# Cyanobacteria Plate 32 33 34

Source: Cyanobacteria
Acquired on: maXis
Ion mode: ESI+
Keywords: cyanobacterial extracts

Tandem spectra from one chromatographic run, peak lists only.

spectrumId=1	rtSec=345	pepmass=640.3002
# peak_mz, Relative
260.0922, 107
297.1237, 83
369.1780, 275
370.1831, 92
407.1563, 297
408.1647, 92
423.1565, 91
479.2126, 81
480.2118, 163
640.3021, 1000
END

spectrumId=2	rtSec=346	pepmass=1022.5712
# peak_mz, Relative
361.2325, 54
405.2624, 1000
406.2666, 276
407.2672, 29
640.3018, 219
641.3021, 94
642.3057, 25
END

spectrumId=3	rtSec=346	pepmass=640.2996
# peak_mz, Relative
233.0769, 86
297.1190, 167
317.2120, 86
362.2395, 152
369.1784, 322
407.1586, 434
408.1595, 194
479.2148, 501
568.2413, 87
640.3009, 1000
END

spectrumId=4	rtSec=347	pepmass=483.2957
# peak_mz, Relative
99.0437, 73
109.1000, 72
123.0799, 101
142.0883, 75
221.1891, 1000
222.1936, 136
257.1004, 61
447.2730, 63
481.2451, 63
483.2943, 250
END

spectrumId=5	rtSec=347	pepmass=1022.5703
# peak_mz, Relative
361.2393, 23
405.2620, 1000
405.3242, 40
406.2661, 242
407.2703, 38
640.2997, 157
641.3044, 109
END

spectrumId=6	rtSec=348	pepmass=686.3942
# peak_mz, Relative
114.0909, 208
142.0865, 469
210.1481, 177
242.1382, 419
243.1425, 79
355.2236, 339
356.2253, 61
482.3232, 1000
483.3267, 274
484.3293, 75
END

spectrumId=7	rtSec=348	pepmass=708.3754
# peak_mz, Relative
186.1128, 34
192.1347, 42
196.1348, 70
282.1362, 43
476.3022, 39
508.3376, 51
549.2858, 131
550.2963, 62
705.3844, 75
708.3767, 1000
END

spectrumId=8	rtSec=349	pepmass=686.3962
# peak_mz, Relative
114.0914, 160
142.0868, 539
210.1488, 158
242.1396, 425
243.1415, 60
355.2231, 309
356.2258, 65
482.3248, 1000
483.3270, 262
484.3289, 40
END

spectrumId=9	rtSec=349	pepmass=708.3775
# peak_mz, Relative
168.1399, 23
192.1350, 22
196.1346, 29
218.1193, 16
343.2193, 23
476.3081, 16
549.2847, 106
550.2866, 43
551.2852, 20
708.3768, 1000
END

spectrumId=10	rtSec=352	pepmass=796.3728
# peak_mz, Relative
190.1227, 1000
216.1006, 150
218.1167, 586
246.1124, 591
247.1155, 189
346.1636, 281
431.2176, 925
432.2245, 221
592.3026, 539
593.3031, 189
END

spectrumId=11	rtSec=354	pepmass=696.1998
# peak_mz, Relative
218.1019, 199
343.2220, 132
357.1534, 102
361.2362, 1000
362.2432, 165
423.0996, 157
424.0975, 104
572.2805, 133
616.2633, 111
696.2006, 192
END

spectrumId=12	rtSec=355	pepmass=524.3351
# peak_mz, Relative
143.0854, 87
158.0743, 87
172.0894, 154
205.1224, 1000
206.1237, 156
221.1861, 96
299.1693, 96
362.6754, 85
363.1760, 92
524.3395, 150
END
